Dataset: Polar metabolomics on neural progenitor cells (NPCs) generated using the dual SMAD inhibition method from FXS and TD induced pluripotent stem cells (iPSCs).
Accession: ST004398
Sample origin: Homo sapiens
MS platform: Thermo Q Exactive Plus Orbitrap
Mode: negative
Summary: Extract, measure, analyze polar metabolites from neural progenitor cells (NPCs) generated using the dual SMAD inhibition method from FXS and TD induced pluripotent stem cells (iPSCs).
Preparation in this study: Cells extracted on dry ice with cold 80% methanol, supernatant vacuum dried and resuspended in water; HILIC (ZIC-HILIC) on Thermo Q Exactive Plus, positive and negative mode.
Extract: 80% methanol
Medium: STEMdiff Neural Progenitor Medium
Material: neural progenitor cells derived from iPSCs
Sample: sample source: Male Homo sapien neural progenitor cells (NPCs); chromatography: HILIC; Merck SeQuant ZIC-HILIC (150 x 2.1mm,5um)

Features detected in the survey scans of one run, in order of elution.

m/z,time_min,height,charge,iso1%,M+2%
273.111,10.29,1.8e5,-,-,-
154.025,10.29,1.8e5,-,-,-
192.041,10.29,1.6e5,-,-,-
221.104,10.29,1.6e5,-,-,-
252.089,10.29,1.6e5,-,-,-
283.131,10.29,1.5e5,-,-,-
304.945,10.29,1.5e5,-,-,-
296.127,10.29,1.5e5,-,-,-
308.127,10.29,1.5e5,-,-,-
162.041,10.29,1.5e5,-,-,-
254.116,10.29,1.4e5,-,-,-
279.100,10.29,1.3e5,-,-,-
243.089,10.29,1.3e5,-,-,-
297.111,10.29,1.3e5,-,-,-
402.064,10.29,9.6e5,1,25,-
423.043,10.29,7.9e5,1,10,-
607.175,10.29,5.6e5,1,24,-
370.979,10.29,3.1e5,-,-,-
400.994,10.29,2.2e5,-,-,-
615.260,10.29,1.8e5,1,31,-
629.158,10.29,1.5e5,-,-,-
443.017,10.31,8.9e5,-,-,-
325.065,10.31,6.8e5,1,12,-
146.045,10.31,4.5e5,-,-,-
220.084,10.31,3.5e5,-,-,-
521.022,10.31,3.0e5,1,13,-
275.089,10.31,1.9e5,-,-,-
170.996,10.31,1.9e5,-,-,-
182.963,10.31,1.6e5,-,-,-
543.003,10.31,1.3e5,-,-,-
445.026,10.32,1.4e5,-,-,-
402.011,10.33,2.1e5,-,-,-
306.908,10.33,1.5e5,-,-,-
94.992,10.33,1.4e5,-,-,-
84.044,10.33,1.3e5,-,-,-
101.034,10.38,2.2e5,-,-,-
207.052,10.38,2.1e5,-,-,-
126.055,10.38,1.5e5,-,-,-
149.071,10.38,1.5e5,-,-,-
261.073,10.38,1.3e5,-,-,-
125.054,10.38,1.3e5,-,-,-
232.902,10.38,1.3e5,-,-,-
85.039,10.41,1.4e5,-,-,-
122.032,10.41,1.4e5,-,-,-
198.917,10.43,2.6e5,-,-,-
148.014,10.43,1.5e5,-,-,-
117.020,10.45,7.6e5,-,-,-
387.046,10.45,1.6e5,-,-,-
181.051,10.45,1.6e5,-,-,-
214.109,10.45,1.6e5,-,-,-
185.111,10.45,1.5e5,-,-,-
201.041,10.45,1.4e5,-,-,-
271.058,10.46,6.6e5,1,11,-
174.946,10.48,1.1e6,-,-,-
393.073,10.48,2.6e5,1,14,-
336.888,10.48,2.5e5,-,-,-
312.891,10.48,1.7e5,-,-,-
247.057,10.48,1.4e5,-,-,-
220.899,10.48,1.4e5,-,-,-
387.035,10.48,1.3e5,-,-,-
259.023,10.50,9.1e5,1,8,-
71.012,10.50,1.6e5,-,-,-
338.067,10.53,4.5e5,1,17,-
136.961,10.53,2.3e5,-,-,-
150.970,10.53,2.3e5,-,-,-
158.943,10.53,2.2e5,-,-,-
238.910,10.53,1.4e5,-,-,-
252.924,10.53,3.3e5,-,-,-
234.914,10.55,2.5e5,-,-,-
535.085,10.55,1.9e5,2,42,-
356.862,10.55,1.8e5,-,-,-
118.050,10.55,1.3e5,-,-,-
117.020,10.57,7.3e5,-,-,-
154.061,10.57,6.4e5,-,-,-
76.003,10.57,4.5e5,-,-,-
182.056,10.57,3.4e5,-,-,-
102.018,10.57,2.7e5,-,-,-
99.055,10.57,2.6e5,-,-,-
181.072,10.57,2.4e5,-,-,-
176.065,10.57,2.3e5,-,-,-
187.098,10.57,2.1e5,-,-,-
207.052,10.57,2.0e5,-,-,-
85.003,10.57,1.9e5,-,-,-
85.039,10.57,1.8e5,-,-,-
132.029,10.57,1.8e5,-,-,-
121.003,10.57,1.7e5,-,-,-
122.054,10.57,1.6e5,-,-,-
165.066,10.57,1.6e5,-,-,-
203.076,10.57,1.5e5,-,-,-
84.044,10.57,1.4e5,-,-,-
165.040,10.60,7.4e5,-,-,-
313.004,10.60,4.5e5,1,5,-
119.035,10.60,3.0e5,-,-,-
174.937,10.60,2.2e5,-,-,-
209.067,10.60,2.1e5,-,-,-
131.043,10.60,2.0e5,-,-,-
93.027,10.60,1.5e5,-,-,-
98.955,10.60,1.3e5,-,-,-
209.030,10.62,5.5e5,-,-,-
172.957,10.62,3.2e5,-,-,-
